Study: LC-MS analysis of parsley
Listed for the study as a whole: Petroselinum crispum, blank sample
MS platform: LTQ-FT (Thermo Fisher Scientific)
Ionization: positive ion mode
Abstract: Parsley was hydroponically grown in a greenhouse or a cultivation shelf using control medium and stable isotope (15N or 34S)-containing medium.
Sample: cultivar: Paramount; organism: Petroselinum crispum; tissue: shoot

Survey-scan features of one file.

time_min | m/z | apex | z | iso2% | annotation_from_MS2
46.91 | 845.4399 | 6.8e4 | - | - |
47.19 | 595.1660 | 1.1e7 | 1 | 8 | C27H31O15+
47.49 | 520.3146 | 3.7e6 | - | - |
47.49 | 492.2465 | 7.3e4 | - | - |
47.49 | 635.2735 | 4.7e4 | - | - |
47.49 | 409.2729 | 1.9e4 | - | - |
48.02 | 666.4276 | 2.1e5 | - | - |
48.02 | 683.3929 | 2.0e4 | - | - |
48.43 | 651.1545 | 7.9e7 | 1 | 8 |
48.43 | 1301.3103 | 1.9e6 | 1 | 43 |
48.43 | 650.8813 | 1.2e5 | - | - |
48.43 | 651.4337 | 1.0e5 | - | - |
48.43 | 271.0600 | 5.3e4 | - | - |
48.64 | 608.3687 | 3.3e6 | - | - |
48.64 | 490.1928 | 3.7e5 | - | - |
48.64 | 462.2339 | 1.3e5 | - | - |
48.64 | 523.3486 | 8.0e4 | - | - |
48.64 | 502.2899 | 3.3e4 | - | - |
48.90 | 598.2284 | 4.2e5 | - | - |
48.90 | 850.0073 | 2.9e4 | - | - |
49.34 | 681.1657 | 2.5e7 | 1 | 10 |
49.34 | 1361.3301 | 1.3e6 | 1 | - |
49.34 | 652.3947 | 1.0e6 | 1 | - |
49.34 | 457.2073 | 1.4e5 | - | - |
49.34 | 681.4253 | 6.3e4 | - | - |
49.80 | 521.3324 | 5.0e4 | - | - |
49.80 | 510.2543 | 4.2e4 | - | - |
50.04 | 737.1563 | 6.7e6 | 1 | 10 |
50.04 | 476.2503 | 4.9e4 | - | - |
50.04 | 287.2216 | 1.4e4 | - | - |
50.34 | 466.2650 | 5.4e5 | - | - |
50.34 | 462.2333 | 1.7e5 | - | - |
50.34 | 464.2501 | 7.3e4 | - | - |
50.34 | 609.3479 | 3.1e4 | - | - |
50.61 | 519.1128 | 1.2e7 | 1 | 6 |
50.61 | 436.2175 | 1.0e5 | - | - |
50.61 | 572.2554 | 7.3e4 | - | - |
50.61 | 425.0928 | 4.8e4 | - | - |
50.83 | 767.1674 | 3.7e5 | 1 | - |
50.83 | 559.1458 | 6.8e4 | - | - |
50.83 | 683.3829 | 3.2e4 | - | - |
51.37 | 549.1241 | 4.2e6 | 1 | - |
51.37 | 654.2964 | 1.2e5 | - | - |
51.37 | 1199.2699 | 7.4e4 | 1 | - |
51.37 | 596.2563 | 4.6e4 | - | - |
51.97 | 476.1759 | 1.5e5 | - | - |
51.97 | 566.1583 | 2.1e4 | - | - |
52.27 | 751.2086 | 2.3e6 | - | - |
52.27 | 466.2647 | 9.7e5 | 1 | - |
52.27 | 693.1665 | 8.3e5 | 1 | - |
52.27 | 295.1020 | 4.4e4 | - | - |
52.27 | 449.2373 | 2.6e4 | - | - |
52.27 | 317.1962 | 1.1e4 | - | - |
52.52 | 695.1819 | 1.0e6 | - | - | C31H35O18+
52.52 | 442.2645 | 1.6e5 | - | - |
52.52 | 737.1592 | 1.2e4 | - | - |
52.82 | 559.1451 | 6.0e4 | - | - |
53.12 | 849.2444 | 8.9e4 | - | - |
53.12 | 550.3233 | 1.8e4 | - | - |
53.42 | 633.2557 | 4.7e4 | 1 | - |
53.72 | 635.1606 | 9.8e5 | - | - |
53.72 | 224.1856 | 1.0e5 | - | - |
53.72 | 207.1589 | 5.5e4 | - | - | C10H23O4+
53.72 | 851.2584 | 5.3e4 | - | - |
53.72 | 325.2115 | 6.6e3 | - | - |
54.33 | 805.2195 | 6.1e4 | 1 | - |
54.33 | 1099.5937 | 4.1e4 | 2 | - |
54.33 | 409.2720 | 1.2e4 | - | - |
54.33 | 371.2267 | 5.9e3 | - | - |
54.63 | 801.2233 | 9.4e4 | - | - |
54.63 | 1099.8485 | 7.0e4 | 2 | - |
54.63 | 875.2578 | 3.0e4 | - | - |
54.63 | 520.2765 | 9.9e3 | - | - |
54.63 | 199.0291 | 6.0e3 | - | - |
54.94 | 391.2839 | 4.8e4 | - | - |
55.24 | 490.1708 | 2.5e5 | 1 | - |
55.24 | 1083.4295 | 1.5e5 | - | - |
55.24 | 619.2764 | 1.0e5 | - | - |
55.24 | 473.1447 | 3.3e4 | - | - |
55.24 | 279.1590 | 7.5e3 | - | - |
55.24 | 343.2665 | 5.9e3 | - | - |
55.85 | 559.1448 | 3.2e6 | 1 | - |
55.85 | 951.3498 | 1.4e5 | 1 | - |
56.12 | 250.2089 | 4.7e3 | - | - |
56.42 | 831.2326 | 7.6e4 | - | - |
56.70 | 453.1394 | 6.8e6 | 1 | - | C21H25O11+
56.70 | 617.1867 | 5.2e6 | 1 | 8 |
56.70 | 634.2129 | 4.9e6 | 1 | 8 |
56.70 | 471.1501 | 2.9e6 | 1 | - |
56.70 | 721.1984 | 6.9e5 | - | - |
56.70 | 1175.3247 | 2.2e5 | - | - |
57.00 | 395.0971 | 8.8e6 | 1 | 4 | C18H19O10+
57.00 | 559.1447 | 5.9e6 | 1 | 7 |
57.00 | 1117.2808 | 3.5e6 | 1 | 23 |
57.00 | 789.1872 | 3.3e6 | 1 | - |
57.00 | 413.1079 | 3.0e6 | 1 | - |
57.00 | 953.2360 | 1.3e6 | 1 | - |
57.00 | 436.1239 | 5.5e5 | - | - |
57.00 | 377.0866 | 2.7e5 | - | - |
57.00 | 541.1347 | 2.7e5 | - | - |
57.00 | 309.0966 | 1.9e5 | - | - |
57.00 | 847.2304 | 1.9e5 | - | - |
57.00 | 1049.3165 | 9.0e4 | - | - |
57.00 | 581.1273 | 6.5e4 | - | - |
57.00 | 172.1696 | 1.0e4 | - | - |
57.25 | 576.1712 | 4.3e6 | 1 | 7 |
57.25 | 1134.3091 | 2.3e6 | 1 | 21 |
57.25 | 597.1015 | 9.4e4 | - | - |
57.25 | 392.2863 | 1.6e4 | - | - |
57.55 | 833.2491 | 5.5e5 | - | - |
57.55 | 473.1438 | 2.0e5 | - | - |
58.16 | 857.2503 | 4.9e4 | - | - |
58.16 | 681.1667 | 2.1e4 | - | - |
58.46 | 819.2708 | 7.8e4 | - | - |
58.46 | 962.3010 | 1.9e4 | - | - |
58.76 | 490.1706 | 1.7e5 | - | - |
58.76 | 309.0966 | 1.3e5 | - | - |
58.76 | 420.2225 | 8.5e4 | - | - |
58.76 | 279.1589 | 5.8e3 | - | - |
59.05 | 682.1684 | 7.4e3 | - | - |
59.35 | 634.2127 | 1.8e5 | 1 | - |
59.35 | 471.1496 | 5.8e4 | - | - |
59.35 | 859.2655 | 3.3e4 | - | - |
59.66 | 396.2222 | 1.9e4 | - | - |
59.66 | 1176.3252 | 1.5e4 | - | - |
59.66 | 318.1907 | 6.5e3 | - | - |
59.96 | 559.1445 | 5.1e5 | 1 | 7 |
59.96 | 576.1706 | 4.7e5 | - | - |
59.96 | 1134.3082 | 6.4e4 | 1 | 20 |
59.96 | 861.2827 | 1.5e4 | - | - |
60.26 | 983.3189 | 1.2e5 | - | - |
60.26 | 309.1330 | 8.2e4 | - | - | C16H21O6+
60.26 | 1117.2778 | 5.6e4 | 1 | - |
60.26 | 1192.3488 | 1.9e4 | - | - |
60.26 | 860.2660 | 1.6e4 | - | - |
60.26 | 301.2158 | 1.4e4 | - | - |
60.26 | 1011.2702 | 1.1e4 | - | - |
60.57 | 703.1865 | 5.7e4 | 1 | - |
60.57 | 801.2611 | 3.0e4 | - | - |
60.57 | 661.2884 | 1.8e4 | - | - |
60.57 | 617.2605 | 1.6e4 | - | - |
60.93 | 954.2404 | 2.2e4 | - | - |
60.93 | 199.0291 | 5.0e3 | - | - |
61.29 | 867.2331 | 3.2e4 | - | - |
61.29 | 988.5353 | 1.6e4 | - | - |
61.29 | 988.3006 | 5.2e3 | - | - |
61.29 | 348.2014 | 5.2e3 | - | - |
61.69 | 989.2842 | 5.9e4 | 2 | - |
61.69 | 989.0356 | 4.2e4 | 2 | - |
61.69 | 988.7857 | 2.6e4 | - | - |
61.69 | 392.2263 | 6.3e3 | - | - |
61.69 | 306.1903 | 4.9e3 | - | - |
62.06 | 520.1159 | 7.4e3 | - | - |
62.43 | 195.0872 | 4.2e3 | - | - |
62.88 | 1112.3698 | 3.4e5 | 2 | - |
62.88 | 1112.1188 | 2.1e5 | 2 | - |
62.88 | 1148.8873 | 2.1e5 | - | - |
62.88 | 1148.6474 | 1.9e5 | - | - |
62.88 | 1149.1298 | 1.6e5 | - | - |
62.88 | 1148.4047 | 1.4e5 | - | - |
62.88 | 1111.8712 | 1.2e5 | - | - |
62.88 | 919.3140 | 6.1e4 | - | - |
62.88 | 919.1123 | 5.0e4 | - | - |
62.88 | 890.4974 | 4.9e4 | - | - |
62.88 | 1111.6249 | 4.3e4 | - | - |
62.88 | 918.9120 | 4.1e4 | 1 | - |
62.88 | 919.5151 | 3.9e4 | - | - |
62.88 | 889.8997 | 3.8e4 | - | - |
62.88 | 890.6984 | 3.3e4 | - | - |
62.88 | 919.7142 | 3.2e4 | - | - |
62.88 | 889.6986 | 2.5e4 | - | - |
62.88 | 918.7121 | 2.1e4 | - | - |
62.88 | 199.9881 | 7.7e3 | - | - |
63.33 | 271.0597 | 2.9e4 | - | - |
63.33 | 483.2733 | 9.4e3 | - | - |
63.33 | 436.2525 | 3.7e3 | - | - |
63.79 | 1328.3754 | 1.2e5 | - | - |
63.79 | 1328.6895 | 1.0e5 | - | - |
63.79 | 996.0350 | 9.1e4 | 2 | - |
63.79 | 995.7868 | 6.7e4 | 2 | - |
63.79 | 995.5381 | 4.2e4 | - | - |
63.79 | 357.2451 | 9.2e3 | - | - |
63.79 | 301.1659 | 4.3e3 | - | - |
64.15 | 1000.0387 | 1.3e4 | - | - |
64.15 | 1000.2828 | 8.6e3 | - | - |
64.15 | 376.2337 | 8.0e3 | - | - |
64.15 | 334.1850 | 7.6e3 | - | - |
64.52 | 705.1795 | 4.3e4 | - | - |
64.52 | 722.2077 | 2.2e4 | 1 | - |
64.52 | 541.1340 | 2.1e4 | - | - |
64.52 | 607.1648 | 5.8e3 | - | - |
64.82 | 362.2178 | 4.7e3 | - | - |
64.82 | 378.2117 | 3.7e3 | - | - |
65.19 | 408.2226 | 4.3e3 | - | - |
65.19 | 371.2225 | 4.0e3 | - | - |
65.85 | 287.2216 | 8.3e3 | - | - |
66.16 | 425.2674 | 9.6e3 | - | - |
66.16 | 355.2307 | 5.3e3 | - | - |
66.16 | 250.2093 | 4.6e3 | - | - |
66.46 | 989.2735 | 8.2e3 | - | - |
